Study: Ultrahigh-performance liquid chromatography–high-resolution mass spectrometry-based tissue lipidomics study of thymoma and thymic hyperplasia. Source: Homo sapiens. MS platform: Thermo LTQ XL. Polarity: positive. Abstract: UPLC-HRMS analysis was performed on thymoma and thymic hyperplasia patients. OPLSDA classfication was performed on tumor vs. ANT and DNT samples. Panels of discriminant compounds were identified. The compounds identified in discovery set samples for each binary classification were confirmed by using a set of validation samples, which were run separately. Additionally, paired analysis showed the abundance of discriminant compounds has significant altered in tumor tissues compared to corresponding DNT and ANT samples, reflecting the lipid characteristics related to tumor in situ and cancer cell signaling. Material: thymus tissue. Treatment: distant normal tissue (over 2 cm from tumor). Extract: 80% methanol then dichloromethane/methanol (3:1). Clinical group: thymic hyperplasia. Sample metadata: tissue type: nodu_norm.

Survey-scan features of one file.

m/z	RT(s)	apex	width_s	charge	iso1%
794.567	540	1.3e4	14	1	58
380.316	540	3.9e3	34	-	-
814.601	540	3.8e3	31	-	-
780.633	540	2.1e4	73	-	-
384.370	540	8.4e3	15	-	-
788.628	540	8.3e3	6	-	-
428.336	540	8.2e3	30	-	-
384.368	540	6.1e3	71	-	-
754.618	541	6.9e3	48	-	-
133.105	541	3.5e3	42	-	-
172.097	542	4.8e3	74	-	-
550.627	542	4.4e3	14	-	-
684.555	542	3.6e3	19	-	-
781.637	543	1.2e4	33	-	-
768.588	543	5.0e3	23	-	-
232.050	543	4.3e3	63	-	-
458.438	543	4.3e3	32	-	-
132.065	544	4.5e3	50	-	-
820.618	544	3.7e3	14	-	-
200.006	545	8.7e3	41	-	-
429.368	545	4.6e3	98	-	-
265.144	546	4.3e3	46	-	-
966.229	546	3.9e3	17	-	-
287.074	547	3.6e3	14	-	-
384.384	547	3.6e3	14	-	-
384.312	548	4.0e3	12	-	-
180.081	548	3.4e3	35	-	-
151.061	549	1.6e4	108	-	-
733.621	549	9.7e3	16	1	67
100.075	549	7.7e3	10	-	-
209.154	549	6.7e3	12	-	-
710.517	549	4.7e3	21	-	-
384.328	549	3.6e3	5	-	-
406.319	549	3.3e3	6	-	-
796.619	550	7.3e3	13	1	45
385.342	550	5.2e3	10	-	-
151.096	550	4.2e3	60	-	-
339.333	550	3.4e3	18	-	-
658.543	551	4.3e3	10	-	-
789.619	552	5.9e3	10	-	-
115.086	555	5.7e3	43	-	-
718.548	555	5.6e3	10	-	-
174.112	555	3.3e3	10	-	-
384.319	556	4.2e3	11	-	-
178.159	556	3.4e3	51	-	-
790.558	557	2.8e4	19	1	50
139.086	557	3.8e3	17	-	-
105.042	557	3.4e3	31	-	-
296.259	557	3.3e3	25	-	-
589.565	558	4.1e3	11	-	-
808.594	558	3.8e3	12	-	-
286.238	558	3.7e3	29	-	-
384.323	559	7.4e3	35	-	-
1185.041	559	5.4e3	7	1	72
786.665	559	4.0e3	9	-	-
905.935	560	1.5e4	13	1	71
714.541	560	1.0e4	12	1	54
722.647	560	5.1e3	49	-	-
663.458	560	4.2e3	15	-	-
787.584	561	5.9e3	14	-	-
712.232	561	4.7e3	15	-	-
385.361	561	4.4e3	43	-	-
744.525	561	4.2e3	5	-	-
794.604	562	4.1e4	17	-	-
836.613	562	1.6e4	14	-	-
338.331	562	9.6e3	10	-	-
820.619	562	3.8e3	13	-	-
384.379	562	3.7e3	41	-	-
748.583	563	1.6e4	19	-	-
745.614	563	8.8e3	11	1	32
273.494	563	5.1e3	17	-	-
787.573	563	4.5e3	7	-	-
684.234	563	3.9e3	10	-	-
686.218	564	6.7e3	12	-	-
766.534	564	6.2e3	11	-	-
338.335	564	6.0e3	20	-	-
117.102	564	5.8e3	18	-	-
338.320	564	4.8e3	33	-	-
146.117	564	4.0e3	53	-	-
713.234	564	3.7e3	8	-	-
795.607	565	1.5e4	18	1	37
151.035	565	1.3e4	24	-	-
200.006	565	8.3e3	28	-	-
239.148	565	4.5e3	7	-	-
618.402	565	3.7e3	22	-	-
834.597	565	3.7e3	19	-	-
766.572	565	3.5e3	22	-	-
749.587	566	7.2e3	13	-	-
778.574	566	6.8e3	14	1	47
689.195	566	4.8e3	13	-	-
573.444	566	3.4e3	40	-	-
227.165	567	5.2e3	5	-	-
838.631	569	3.3e3	19	-	-
436.341	570	2.1e4	70	-	-
115.123	570	4.5e3	10	-	-
161.107	570	4.3e3	7	-	-
385.340	570	4.1e3	11	-	-
738.542	570	4.0e3	12	-	-
145.017	570	3.6e3	48	-	-
195.123	571	8.0e3	25	-	-
